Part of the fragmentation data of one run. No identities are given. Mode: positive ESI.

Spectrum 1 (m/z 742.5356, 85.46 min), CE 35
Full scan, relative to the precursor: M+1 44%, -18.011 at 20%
ProductMz  RA (%)
601.5706  100

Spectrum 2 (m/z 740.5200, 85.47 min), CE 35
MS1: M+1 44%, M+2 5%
ProductMz  RA (%)
599.6107  100

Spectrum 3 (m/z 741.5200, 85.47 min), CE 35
ProductMz  RA (%)
599.7861  23
600.5485  100

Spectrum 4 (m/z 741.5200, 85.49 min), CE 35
ProductMz  RA (%)
599.6227  19
600.5633  100

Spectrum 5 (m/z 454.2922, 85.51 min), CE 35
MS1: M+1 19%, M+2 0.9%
ProductMz  RA (%)
313.3198  38
314.3228  20
393.2296  5
436.2137  100
437.2253  46

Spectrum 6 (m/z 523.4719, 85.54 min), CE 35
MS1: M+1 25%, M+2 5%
ProductMz  RA (%)
151.1292  8
184.0688  25
210.9809  49
239.0081  42
258.2469  15
320.8525  7
353.2892  14
401.2432  13
487.8555  10
488.7189  13
494.9129  24
500.4627  18
505.2556  100
506.7586  13

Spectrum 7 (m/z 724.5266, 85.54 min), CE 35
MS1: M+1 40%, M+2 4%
ProductMz  RA (%)
337.3743  13
364.2951  16
365.3386  16
366.3940  6
388.4180  9
390.3553  100
549.6238  10
585.1899  9
707.8408  5
708.6876  10

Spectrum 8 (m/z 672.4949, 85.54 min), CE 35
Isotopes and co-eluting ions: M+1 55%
ProductMz  RA (%)
336.2498  100
337.2952  20
651.0908  5
654.6650  17
655.3553  13

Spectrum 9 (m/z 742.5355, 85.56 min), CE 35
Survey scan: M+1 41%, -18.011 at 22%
ProductMz  RA (%)
601.8725  25
602.6061  100

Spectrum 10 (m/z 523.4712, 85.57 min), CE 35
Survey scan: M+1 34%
ProductMz  RA (%)
182.9098  21
184.0256  15
211.0230  52
238.9881  61
305.2069  11
338.3016  12
406.3102  14
419.1027  16
433.2809  14
435.8247  18
451.4562  14
492.5018  11
505.3459  100
506.4684  36

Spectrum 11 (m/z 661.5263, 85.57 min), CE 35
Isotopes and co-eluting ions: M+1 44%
ProductMz  RA (%)
184.0795  20
279.2019  22
332.9921  26
356.1166  33
473.1178  54
499.6909  37
509.3374  20
550.6340  42
558.8815  100
606.5691  11
628.3785  15
643.6451  61
644.3777  14

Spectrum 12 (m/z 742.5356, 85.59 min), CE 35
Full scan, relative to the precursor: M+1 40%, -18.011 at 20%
ProductMz  RA (%)
601.8115  28
602.7109  100

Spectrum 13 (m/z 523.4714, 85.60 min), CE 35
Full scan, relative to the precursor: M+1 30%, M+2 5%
ProductMz  RA (%)
184.1657  7
185.1418  7
211.2144  42
238.9714  22
389.3969  14
435.4702  13
464.3749  17
478.2466  8
479.8516  18
505.2682  100
506.7029  24
514.8375  18

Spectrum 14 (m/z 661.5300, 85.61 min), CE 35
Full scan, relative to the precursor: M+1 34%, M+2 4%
ProductMz  RA (%)
184.0470  15
328.9902  11
351.1279  14
417.9607  24
433.4582  21
478.5666  25
480.3407  34
521.0009  9
565.2044  62
572.4258  26
584.3066  14
596.2565  36
601.5524  52
643.3234  100

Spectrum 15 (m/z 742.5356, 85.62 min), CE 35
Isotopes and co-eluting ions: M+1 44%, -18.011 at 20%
ProductMz  RA (%)
601.6700  26
602.6502  100

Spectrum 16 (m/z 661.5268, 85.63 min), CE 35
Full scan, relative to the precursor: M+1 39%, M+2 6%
ProductMz  RA (%)
183.8358  9
249.1841  26
317.2072  24
372.9945  7
461.6682  7
471.3163  47
489.2811  11
500.4371  21
515.5820  18
545.8927  9
571.2231  11
572.3033  8
643.3317  100
644.5804  11

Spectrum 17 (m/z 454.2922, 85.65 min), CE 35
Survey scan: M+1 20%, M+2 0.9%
ProductMz  RA (%)
313.3177  45
393.1396  5
436.2806  100

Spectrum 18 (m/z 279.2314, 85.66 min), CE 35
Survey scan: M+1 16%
ProductMz  RA (%)
94.9732  12
122.9506  17
136.9970  9
150.9014  9
165.1139  15
167.0606  9
179.1193  13
195.1480  14
205.0751  13
209.1153  10
223.1885  15
237.2570  9
243.3071  41
261.1913  100

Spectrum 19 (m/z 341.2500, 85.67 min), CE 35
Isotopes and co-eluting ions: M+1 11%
ProductMz  RA (%)
305.2043  5
323.3182  100

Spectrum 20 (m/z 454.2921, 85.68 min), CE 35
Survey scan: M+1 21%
ProductMz  RA (%)
313.3555  37
393.2672  4
436.1605  100

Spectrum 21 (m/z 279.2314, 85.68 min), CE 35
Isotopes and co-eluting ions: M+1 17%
ProductMz  RA (%)
94.9311  15
108.9982  13
123.1054  24
137.0743  24
150.9847  13
165.1286  17
179.0293  11
195.1272  19
197.0481  10
205.0782  14
209.1369  29
223.1136  27
243.1757  59
261.2523  100

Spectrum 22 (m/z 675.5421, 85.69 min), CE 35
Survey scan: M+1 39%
ProductMz  RA (%)
466.4365  34
488.5049  55
491.3700  58
496.4019  41
505.9406  20
510.3556  30
535.8375  100
578.7597  35
622.3686  30
627.1028  45
656.3297  42
658.4600  44

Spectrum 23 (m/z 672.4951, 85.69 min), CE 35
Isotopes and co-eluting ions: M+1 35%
ProductMz  RA (%)
336.3750  100
337.4154  31
362.2839  10
474.3908  6
498.8425  14
654.6223  14

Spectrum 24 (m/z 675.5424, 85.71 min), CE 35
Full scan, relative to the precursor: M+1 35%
ProductMz  RA (%)
337.4192  7
338.8839  18
351.0265  7
409.3931  7
433.7653  9
435.4578  9
492.1155  8
508.8457  8
537.8891  8
587.6905  13
640.0223  8
644.2382  10
657.5304  100
671.7768  13

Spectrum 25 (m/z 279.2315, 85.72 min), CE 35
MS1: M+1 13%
ProductMz  RA (%)
109.0541  13
123.0842  18
136.9976  14
161.0895  10
165.1009  12
179.0423  15
187.2355  7
195.1243  17
205.0287  17
209.2030  17
223.1740  20
237.2116  10
243.2539  36
261.1925  100

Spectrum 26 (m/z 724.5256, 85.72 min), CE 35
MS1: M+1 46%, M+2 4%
ProductMz  RA (%)
361.3009  29
364.4009  100
706.5073  9

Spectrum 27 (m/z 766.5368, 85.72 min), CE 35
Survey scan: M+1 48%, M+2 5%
ProductMz  RA (%)
341.3806  9
342.3804  8
625.9317  63
626.7256  100
708.5201  6

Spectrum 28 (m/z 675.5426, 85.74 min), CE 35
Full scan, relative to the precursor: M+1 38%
ProductMz  RA (%)
336.3057  5
336.9841  38
369.4136  9
415.4013  7
433.2464  6
469.3690  11
475.2708  4
529.2769  8
587.0960  5
587.8105  6
598.6415  5
655.0212  4
657.5851  100

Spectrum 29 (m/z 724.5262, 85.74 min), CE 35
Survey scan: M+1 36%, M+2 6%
ProductMz  RA (%)
266.3011  5
364.3237  100
706.4249  7

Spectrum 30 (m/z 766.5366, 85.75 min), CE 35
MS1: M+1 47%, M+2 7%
ProductMz  RA (%)
625.3807  29
626.4880  100

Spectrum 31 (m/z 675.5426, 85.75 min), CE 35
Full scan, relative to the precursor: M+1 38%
ProductMz  RA (%)
431.3182  12
453.8510  12
515.4243  8
528.8555  7
532.2319  21
535.5062  100
578.8229  12
595.4028  8
611.0042  11
621.2748  9
639.6750  12
641.3043  11
642.3086  7
658.4911  40

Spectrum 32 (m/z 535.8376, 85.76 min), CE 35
ProductMz  RA (%)
207.0634  22
227.1270  55
229.0016  38
274.8664  41
277.1191  23
293.3307  21
311.9684  72
388.1226  49
417.3665  87
486.7675  19
494.5330  100
508.7744  47
512.3582  77
517.3098  81

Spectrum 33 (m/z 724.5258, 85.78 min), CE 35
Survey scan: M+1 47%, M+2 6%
ProductMz  RA (%)
361.4379  22
364.3624  100
706.0560  5
706.7356  13

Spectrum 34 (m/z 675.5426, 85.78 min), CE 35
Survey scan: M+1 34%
ProductMz  RA (%)
217.0869  11
403.3914  7
491.4935  16
535.6237  100
545.3084  7
549.3986  7
591.4893  8
599.4576  8
604.8912  10
611.6500  9
640.4804  10
648.9069  13
657.3314  29
658.7046  64

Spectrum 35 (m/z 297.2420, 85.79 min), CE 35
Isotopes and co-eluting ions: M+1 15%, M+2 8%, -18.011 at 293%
ProductMz  RA (%)
237.2863  4
239.2040  7
243.1304  5
279.2593  100

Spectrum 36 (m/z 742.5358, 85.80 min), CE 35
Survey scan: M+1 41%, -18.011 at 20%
ProductMz  RA (%)
600.6524  8
601.5513  100

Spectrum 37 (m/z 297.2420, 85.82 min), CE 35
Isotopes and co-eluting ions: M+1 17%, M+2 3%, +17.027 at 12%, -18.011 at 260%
ProductMz  RA (%)
183.1433  5
243.1738  5
261.2661  6
279.2159  100

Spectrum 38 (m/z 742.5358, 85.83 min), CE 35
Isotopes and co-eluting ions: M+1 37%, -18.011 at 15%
ProductMz  RA (%)
600.9008  12
601.5700  100

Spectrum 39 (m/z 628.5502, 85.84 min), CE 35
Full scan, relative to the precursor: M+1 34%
ProductMz  RA (%)
355.2964  59
383.3784  45
523.5484  100

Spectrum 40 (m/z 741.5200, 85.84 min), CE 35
ProductMz  RA (%)
599.6403  16
600.5836  100

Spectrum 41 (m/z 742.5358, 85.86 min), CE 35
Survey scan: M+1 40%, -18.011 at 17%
ProductMz  RA (%)
600.9870  19
601.6743  100

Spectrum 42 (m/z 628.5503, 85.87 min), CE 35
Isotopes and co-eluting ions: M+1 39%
ProductMz  RA (%)
355.3232  80
383.3448  50
523.5547  100
611.3109  4

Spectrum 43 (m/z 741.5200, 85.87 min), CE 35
ProductMz  RA (%)
599.7000  28
600.5710  100
718.6486  5

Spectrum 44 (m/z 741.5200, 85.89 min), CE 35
ProductMz  RA (%)
599.9918  49
600.6076  100

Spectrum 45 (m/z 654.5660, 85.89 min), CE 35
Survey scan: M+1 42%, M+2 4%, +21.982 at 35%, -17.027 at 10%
ProductMz  RA (%)
355.3338  98
381.3818  20
383.4043  13
409.4768  48
521.2390  8
549.5140  100
636.8080  4
637.5714  11

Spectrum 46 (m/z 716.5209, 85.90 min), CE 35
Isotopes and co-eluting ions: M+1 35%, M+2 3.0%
ProductMz  RA (%)
574.3965  7
575.4750  100
699.3467  5

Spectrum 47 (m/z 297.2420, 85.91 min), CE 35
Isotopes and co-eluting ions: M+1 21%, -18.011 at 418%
ProductMz  RA (%)
197.0496  6
239.1743  9
261.2709  11
279.1770  100

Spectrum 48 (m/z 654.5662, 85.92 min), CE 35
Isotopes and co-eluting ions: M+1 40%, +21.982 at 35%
ProductMz  RA (%)
355.3329  87
381.4407  14
383.2887  16
409.4255  57
521.4730  5
549.5178  100
636.8216  12
637.6364  19

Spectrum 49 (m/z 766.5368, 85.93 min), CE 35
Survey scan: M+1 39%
ProductMz  RA (%)
624.9011  7
625.6768  100

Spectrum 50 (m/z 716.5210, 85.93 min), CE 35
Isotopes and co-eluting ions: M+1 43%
ProductMz  RA (%)
574.3212  5
575.5848  100
614.0120  6
672.4527  5

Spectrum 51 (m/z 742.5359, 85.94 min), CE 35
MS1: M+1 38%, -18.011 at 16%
ProductMz  RA (%)
601.5745  18
602.7184  28
603.6269  100
727.4759  5

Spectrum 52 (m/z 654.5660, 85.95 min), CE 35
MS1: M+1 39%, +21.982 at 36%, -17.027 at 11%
ProductMz  RA (%)
355.3919  100
381.3892  15
383.3746  13
409.4710  45
521.5909  5
549.4886  94
636.6616  6
637.4512  14

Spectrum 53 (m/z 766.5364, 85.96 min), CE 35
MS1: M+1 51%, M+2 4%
ProductMz  RA (%)
341.3980  8
625.4980  100

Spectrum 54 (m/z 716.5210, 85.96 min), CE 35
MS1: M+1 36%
ProductMz  RA (%)
574.7689  15
575.6088  100

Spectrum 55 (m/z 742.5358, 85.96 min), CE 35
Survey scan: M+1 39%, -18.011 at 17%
ProductMz  RA (%)
602.5223  25
603.5389  100

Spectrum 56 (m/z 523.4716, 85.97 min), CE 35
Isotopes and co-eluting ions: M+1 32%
ProductMz  RA (%)
211.2198  91
239.2846  56
252.9698  17
257.1309  26
299.7939  23
304.1153  18
337.3016  23
338.3917  70
390.9885  33
436.1309  69
477.5822  36
487.0856  15
505.3846  100
506.3810  58

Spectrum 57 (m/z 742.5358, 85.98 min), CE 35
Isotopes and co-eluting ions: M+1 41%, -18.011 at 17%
ProductMz  RA (%)
601.5572  48
602.5273  100

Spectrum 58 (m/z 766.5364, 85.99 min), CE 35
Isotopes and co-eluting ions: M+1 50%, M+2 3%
ProductMz  RA (%)
625.5528  100

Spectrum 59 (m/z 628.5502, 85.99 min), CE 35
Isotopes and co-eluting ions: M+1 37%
ProductMz  RA (%)
328.3876  14
339.2090  6
355.3506  83
356.4080  64
383.3521  70
384.3663  49
475.4725  5
523.6193  38
524.6360  100
605.3674  7

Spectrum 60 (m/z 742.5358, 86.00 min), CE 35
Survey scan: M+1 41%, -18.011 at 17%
ProductMz  RA (%)
537.7582  6
601.6021  4
602.7754  29
603.6533  100
663.4875  4
727.5609  6

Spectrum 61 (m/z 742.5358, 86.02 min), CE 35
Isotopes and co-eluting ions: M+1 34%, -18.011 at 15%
ProductMz  RA (%)
601.7261  27
602.6692  100

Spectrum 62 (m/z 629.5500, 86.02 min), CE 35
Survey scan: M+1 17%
ProductMz  RA (%)
302.2651  4
327.4022  11
355.2863  32
356.3917  34
383.3339  62
384.3491  27
523.6522  71
524.5884  100

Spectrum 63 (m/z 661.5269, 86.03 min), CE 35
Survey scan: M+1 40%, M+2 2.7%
ProductMz  RA (%)
184.0007  8
241.0293  14
317.1499  19
377.4530  9
405.3297  10
499.3463  22
515.6251  23
516.6817  8
517.7918  31
520.5038  18
550.7740  8
572.6008  25
643.6116  100
645.6365  20

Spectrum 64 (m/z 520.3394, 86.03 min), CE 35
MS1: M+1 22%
ProductMz  RA (%)
183.9905  73
502.4384  100

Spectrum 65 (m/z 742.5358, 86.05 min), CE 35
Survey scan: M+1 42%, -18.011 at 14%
ProductMz  RA (%)
601.4636  24
602.6264  100

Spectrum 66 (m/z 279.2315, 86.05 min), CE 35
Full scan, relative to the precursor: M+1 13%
ProductMz  RA (%)
108.9914  13
123.0477  11
137.0169  14
165.0820  11
173.0774  9
177.0732  9
179.0979  10
187.0972  10
195.1405  10
205.0237  8
209.0771  15
223.1430  24
243.2068  36
261.1572  100

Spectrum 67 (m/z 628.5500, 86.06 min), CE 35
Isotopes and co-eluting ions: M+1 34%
ProductMz  RA (%)
355.3452  100
356.4365  50
383.3583  63
384.3412  39
523.5101  79
524.4892  85

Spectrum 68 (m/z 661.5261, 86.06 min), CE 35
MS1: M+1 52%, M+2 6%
ProductMz  RA (%)
375.0861  36
389.8041  14
403.3420  21
432.6669  38
461.4261  14
545.6635  30
550.2966  98
561.4613  24
562.3101  37
572.7670  63
601.1160  16
615.0606  31
633.8189  100
643.6304  42

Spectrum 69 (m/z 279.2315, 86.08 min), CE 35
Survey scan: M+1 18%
ProductMz  RA (%)
94.9996  22
109.0349  12
123.0221  24
137.0368  17
150.9364  15
165.0424  17
179.0382  18
195.2085  13
205.0561  20
209.1611  16
223.1925  25
237.1719  16
243.2360  38
261.1865  100

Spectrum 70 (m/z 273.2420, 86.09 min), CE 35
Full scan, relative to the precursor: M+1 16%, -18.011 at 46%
ProductMz  RA (%)
126.9004  4
136.9558  5
183.0276  10
189.0958  10
215.0164  7
240.9492  4
241.9852  5
245.0408  9
255.2280  100
256.1450  7

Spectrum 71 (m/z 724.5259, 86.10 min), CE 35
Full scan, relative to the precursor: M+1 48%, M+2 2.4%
ProductMz  RA (%)
292.1373  6
337.3764  15
361.4130  6
362.3712  11
364.2845  40
365.3626  27
366.1879  14
388.2433  6
390.3689  100
392.8259  4
549.4170  8
585.5394  10
708.2914  32

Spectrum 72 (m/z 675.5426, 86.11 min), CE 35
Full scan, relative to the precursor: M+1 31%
ProductMz  RA (%)
238.1850  46
267.8845  56
573.4557  79
581.4694  16
586.3660  77
629.4027  47
657.5212  100

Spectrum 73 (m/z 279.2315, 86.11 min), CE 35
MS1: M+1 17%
ProductMz  RA (%)
118.9029  10
122.9576  24
137.1158  13
150.9555  10
165.0696  11
173.0472  9
177.1258  8
191.2297  18
195.0334  16
205.2192  8
223.0703  27
243.2593  16
261.1775  100
262.8971  16

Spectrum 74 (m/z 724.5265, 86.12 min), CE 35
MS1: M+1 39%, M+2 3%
ProductMz  RA (%)
361.3163  20
364.2880  100
706.0473  10
706.7072  7

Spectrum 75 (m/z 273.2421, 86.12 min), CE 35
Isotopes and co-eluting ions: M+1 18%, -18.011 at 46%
ProductMz  RA (%)
213.4427  7
219.1459  6
227.3312  8
255.0320  100

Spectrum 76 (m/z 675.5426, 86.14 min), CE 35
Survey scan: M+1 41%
ProductMz  RA (%)
313.2227  17
318.9353  4
337.3641  34
338.2871  37
339.3494  7
447.4047  6
509.2474  18
528.3541  6
534.2715  6
559.4899  30
598.5595  11
629.9222  16
634.4056  17
657.4473  100

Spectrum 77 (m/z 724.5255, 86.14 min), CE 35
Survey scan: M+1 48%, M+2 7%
ProductMz  RA (%)
361.3406  17
364.3854  100
706.5461  16

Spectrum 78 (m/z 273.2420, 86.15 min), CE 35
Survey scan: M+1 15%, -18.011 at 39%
ProductMz  RA (%)
217.0807  6
237.2702  5
255.0768  100
256.0877  9
258.1699  4

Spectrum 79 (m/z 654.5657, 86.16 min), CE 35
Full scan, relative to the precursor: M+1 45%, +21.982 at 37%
ProductMz  RA (%)
355.3308  97
356.4397  82
380.0477  6
381.4288  15
382.4018  27
383.4137  20
384.2684  12
409.3027  52
410.3541  64
543.4668  6
549.6868  73
550.6020  100
637.4882  21
638.4539  29

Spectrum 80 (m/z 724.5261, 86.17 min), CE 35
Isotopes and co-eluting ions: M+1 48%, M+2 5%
ProductMz  RA (%)
361.3649  23
364.3110  100
706.3921  13
706.9982  7

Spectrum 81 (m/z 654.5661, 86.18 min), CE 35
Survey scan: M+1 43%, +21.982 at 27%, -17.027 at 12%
ProductMz  RA (%)
354.4297  26
355.2697  70
356.4052  64
383.3428  7
384.3220  23
409.4440  38
410.4581  18
412.7592  13
522.8922  7
549.5757  62
550.6038  100
593.4633  8
637.4178  5
638.6404  23

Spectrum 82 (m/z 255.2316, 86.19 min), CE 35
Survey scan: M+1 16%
ProductMz  RA (%)
156.9913  5
171.1306  6
185.0025  7
199.0307  7
219.1893  20
237.1661  100

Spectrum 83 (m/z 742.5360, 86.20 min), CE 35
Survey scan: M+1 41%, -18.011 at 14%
ProductMz  RA (%)
601.5743  100

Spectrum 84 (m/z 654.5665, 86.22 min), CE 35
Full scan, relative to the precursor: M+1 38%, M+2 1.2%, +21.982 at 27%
ProductMz  RA (%)
355.2908  40
356.4069  43
381.4667  6
382.4251  7
409.3072  25
410.4933  27
549.6838  17
550.5781  100
637.2878  6
638.3714  13

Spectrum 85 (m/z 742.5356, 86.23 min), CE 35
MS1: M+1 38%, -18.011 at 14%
ProductMz  RA (%)
601.4868  100

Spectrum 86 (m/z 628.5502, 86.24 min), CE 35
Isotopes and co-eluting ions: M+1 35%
ProductMz  RA (%)
327.2621  6
355.3497  72
383.3276  58
523.5432  100

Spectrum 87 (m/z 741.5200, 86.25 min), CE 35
ProductMz  RA (%)
599.5572  41
600.5403  100

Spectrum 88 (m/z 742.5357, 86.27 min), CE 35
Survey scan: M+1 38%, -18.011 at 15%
ProductMz  RA (%)
601.5015  100

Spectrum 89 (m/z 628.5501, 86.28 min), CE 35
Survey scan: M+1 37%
ProductMz  RA (%)
327.4001  7
355.2971  81
383.4099  59
411.4885  4
523.5045  100

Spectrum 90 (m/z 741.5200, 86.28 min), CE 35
ProductMz  RA (%)
599.7919  30
600.5992  100

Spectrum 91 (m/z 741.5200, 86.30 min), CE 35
ProductMz  RA (%)
599.5792  21
600.5877  100

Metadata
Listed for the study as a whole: food metagenome, blank sample
Acquired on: LTQ-FT (Thermo Fisher Scientific)
Run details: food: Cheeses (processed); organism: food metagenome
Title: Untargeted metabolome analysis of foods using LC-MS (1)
